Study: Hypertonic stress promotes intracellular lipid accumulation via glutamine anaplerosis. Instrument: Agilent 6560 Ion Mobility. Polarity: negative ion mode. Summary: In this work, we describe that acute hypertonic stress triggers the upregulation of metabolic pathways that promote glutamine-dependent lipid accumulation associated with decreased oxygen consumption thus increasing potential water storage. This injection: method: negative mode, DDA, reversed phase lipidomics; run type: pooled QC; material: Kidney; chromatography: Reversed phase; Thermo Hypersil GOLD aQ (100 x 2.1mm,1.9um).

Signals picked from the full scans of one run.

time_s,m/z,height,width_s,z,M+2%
1219,345.007,3.8e3,19,-,-
1219,687.030,3.8e3,11,-,-
1220,274.998,4.4e3,44,-,-
1220,711.038,4.2e3,92,-,-
1220,769.045,4.0e3,139,-,-
1220,679.042,3.7e3,10,-,-
1220,855.049,3.6e3,122,-,-
1220,603.032,3.5e3,68,-,-
1220,517.019,3.6e3,53,-,-
1220,631.033,3.6e3,22,-,-
1220,775.051,3.5e3,9,-,-
1221,629.030,4.2e3,89,-,-
1221,377.010,3.9e3,12,-,-
1221,917.058,3.5e3,53,-,-
1221,705.045,3.5e3,17,-,-
1222,391.005,5.5e3,97,-,-
1222,519.026,4.4e3,10,-,-
1222,353.007,4.3e3,15,-,-
1222,379.009,4.2e3,63,-,-
1222,361.008,4.2e3,50,-,-
1222,349.004,3.7e3,21,-,-
1222,759.039,3.7e3,35,-,-
1223,521.021,4.5e3,55,-,-
1223,345.011,4.1e3,12,-,-
1223,779.046,4.1e3,179,-,-
1223,479.023,4.0e3,42,-,-
1223,737.040,3.8e3,28,-,-
1223,330.997,3.6e3,5,-,-
1223,807.047,3.6e3,102,-,-
1224,259.001,5.8e3,141,-,-
1224,485.018,4.1e3,13,-,-
1224,695.031,3.9e3,7,-,-
1224,244.986,3.7e3,7,-,-
1225,419.014,4.1e3,32,-,-
1225,825.049,4.0e3,179,-,-
1225,461.017,3.9e3,30,-,-
1225,749.044,3.6e3,60,-,-
1225,601.029,4.7e3,69,-,-
1225,663.034,4.0e3,32,-,-
1225,701.045,3.7e3,8,-,-
1225,491.024,3.6e3,9,-,-
1225,539.026,3.5e3,13,-,-
1226,473.013,4.0e3,18,-,-
1226,337.028,3.5e3,28,-,-
1227,315.006,4.4e3,19,-,-
1227,475.020,4.2e3,9,-,-
1227,503.019,4.2e3,67,-,-
1227,241.008,4.2e3,81,-,-
1227,747.042,4.1e3,92,-,-
1227,298.994,4.0e3,8,-,-
1227,589.030,3.9e3,33,-,-
1228,401.008,5.6e3,33,-,-
1228,254.991,4.6e3,4,-,-
1228,469.025,4.5e3,10,-,-
1228,611.034,3.9e3,31,-,-
1228,495.022,3.8e3,31,-,-
1228,573.026,3.6e3,22,-,-
1228,393.006,3.5e3,16,-,-
1229,286.996,6.3e3,74,-,-
1229,791.044,4.2e3,27,-,-
1229,619.031,3.9e3,32,-,-
1229,631.036,3.5e3,6,-,-
1230,607.032,4.0e3,49,-,-
1230,549.020,3.5e3,10,-,-
1230,427.013,4.2e3,11,-,-
1230,327.003,4.2e3,39,-,-
1230,575.028,4.0e3,87,-,-
1230,653.039,3.7e3,15,-,-
1230,463.013,3.6e3,14,-,-
1230,777.039,3.5e3,37,-,-
1231,677.036,3.8e3,31,-,-
1231,627.031,3.8e3,145,-,-
1231,733.042,3.7e3,25,-,-
1231,561.035,3.7e3,6,-,-
1232,823.038,3.9e3,7,-,-
1232,971.058,3.6e3,57,-,-
1232,641.034,3.6e3,77,-,-
1233,565.027,4.7e3,199,-,-
1233,333.009,4.1e3,45,-,-
1233,231.003,3.7e3,46,-,-
1233,745.039,3.5e3,30,-,-
1233,433.011,5.6e3,25,-,-
1233,357.001,5.1e3,25,-,-
1233,269.001,4.7e3,36,-,-
1233,471.016,4.0e3,38,-,-
1233,387.016,4.0e3,22,-,-
1233,555.020,4.0e3,14,-,-
1233,489.019,3.7e3,27,-,-
1233,699.039,3.7e3,108,-,-
1233,793.047,3.6e3,102,-,-
1233,833.050,3.6e3,23,-,-
1234,401.013,4.6e3,10,-,-
1234,613.028,4.2e3,40,-,-
1234,296.996,4.0e3,13,-,-
1235,561.028,4.7e3,120,-,-
1235,499.019,4.5e3,154,-,-
1235,709.038,4.5e3,183,-,-
1235,597.028,4.1e3,45,-,-
1235,313.007,4.0e3,15,-,-
1235,571.025,4.0e3,9,-,-
1235,535.023,4.0e3,53,-,-
1235,717.049,3.9e3,9,-,-
1235,861.051,3.7e3,71,-,-
1235,409.013,3.6e3,7,-,-
1236,381.008,4.5e3,11,-,-
1236,655.035,4.0e3,71,-,-
1236,921.059,3.7e3,100,-,-
1236,525.025,3.6e3,17,-,-
1237,369.002,5.3e3,67,-,-
1237,513.023,4.1e3,19,-,-
1237,629.033,3.9e3,25,-,-
1237,303.004,3.8e3,26,-,-
1237,547.015,3.6e3,6,-,-
1238,731.041,3.6e3,70,-,-
1238,449.015,4.4e3,68,-,-
1238,377.007,4.4e3,58,-,-
1238,537.021,4.3e3,54,-,-
1238,457.018,3.5e3,26,-,-
1238,272.996,3.5e3,20,-,-
1239,443.015,4.1e3,50,-,-
1239,637.034,3.9e3,30,-,-
1239,785.046,3.9e3,69,-,-
1239,687.037,3.8e3,90,-,-
1239,649.034,3.7e3,66,-,-
1239,317.000,3.5e3,14,-,-
1240,701.044,4.1e3,11,-,-
1240,273.015,4.0e3,21,-,-
1240,623.030,4.0e3,31,-,-
1240,659.033,3.9e3,15,-,-
1241,379.005,4.2e3,7,-,-
1241,451.005,4.1e3,9,-,-
1241,397.011,3.7e3,25,-,-
1241,479.018,3.5e3,9,-,-
1241,795.047,3.5e3,69,-,-
1242,657.036,3.8e3,104,-,-
1242,823.047,3.7e3,37,-,-
1242,517.016,3.7e3,15,-,-
1243,433.014,5.2e3,16,-,-
1243,304.997,4.2e3,19,-,-
1243,295.002,3.7e3,11,-,-
1243,543.025,4.1e3,58,-,-
1243,321.007,3.7e3,14,-,-
1244,427.012,4.5e3,7,-,-
1244,639.033,4.3e3,22,-,-
1244,581.026,4.3e3,60,-,-
1244,659.034,3.8e3,10,-,-
1244,317.006,3.8e3,7,-,-
1244,875.051,3.7e3,60,-,-
1244,381.004,3.7e3,14,-,-
1244,425.009,3.6e3,13,-,-
1244,783.046,3.6e3,127,-,-
1245,509.023,4.3e3,30,-,-
1245,411.012,4.0e3,9,-,-
1245,937.057,3.7e3,35,-,-
1245,559.030,3.7e3,17,-,-
1245,228.991,3.6e3,35,-,-
1246,395.010,4.8e3,100,-,-
1246,243.160,4.6e3,72,-,-
1246,353.007,4.3e3,15,-,-
1246,264.991,4.0e3,49,-,-
1246,593.026,3.8e3,14,-,-
1246,803.050,4.3e3,29,-,-
1246,435.014,4.1e3,30,-,-
1246,605.029,3.7e3,29,-,-
1246,347.003,3.6e3,14,-,-
1247,415.016,4.6e3,98,-,-
1247,551.025,4.4e3,20,-,-
1247,419.015,4.3e3,25,-,-
1247,180.990,3.9e3,58,-,-
1247,573.030,3.8e3,45,-,-
1247,733.040,3.6e3,94,-,-
1247,571.023,3.6e3,8,-,-
1248,236.995,4.3e3,8,-,-
1248,757.039,3.7e3,21,-,-
1248,767.044,3.7e3,128,-,-
1249,355.015,5.5e3,56,-,-
1249,387.009,4.6e3,8,-,-
1249,447.018,4.6e3,76,-,-
1249,375.005,4.1e3,47,-,-
1249,327.003,4.0e3,6,-,-
1250,531.021,4.3e3,67,-,-
1250,601.032,3.5e3,6,-,-
1250,218.988,3.5e3,43,-,-
1251,643.035,4.2e3,136,-,-
1251,481.019,4.1e3,40,-,-
1251,707.039,3.9e3,93,-,-
1251,379.011,3.6e3,7,-,-
1251,421.188,5.5e3,264,-,-
1251,369.002,4.8e3,22,-,-
1251,367.008,4.4e3,53,-,-
1251,301.003,4.3e3,15,-,-
1251,625.032,3.8e3,70,-,-
1251,967.059,3.6e3,84,-,-
1251,745.041,3.6e3,45,-,-
1251,411.014,3.6e3,6,-,-
1252,371.010,4.3e3,56,-,-
1252,389.007,4.3e3,36,-,-
1252,387.015,4.1e3,11,-,-
1252,683.037,3.9e3,41,-,-
1252,305.021,3.8e3,25,-,-
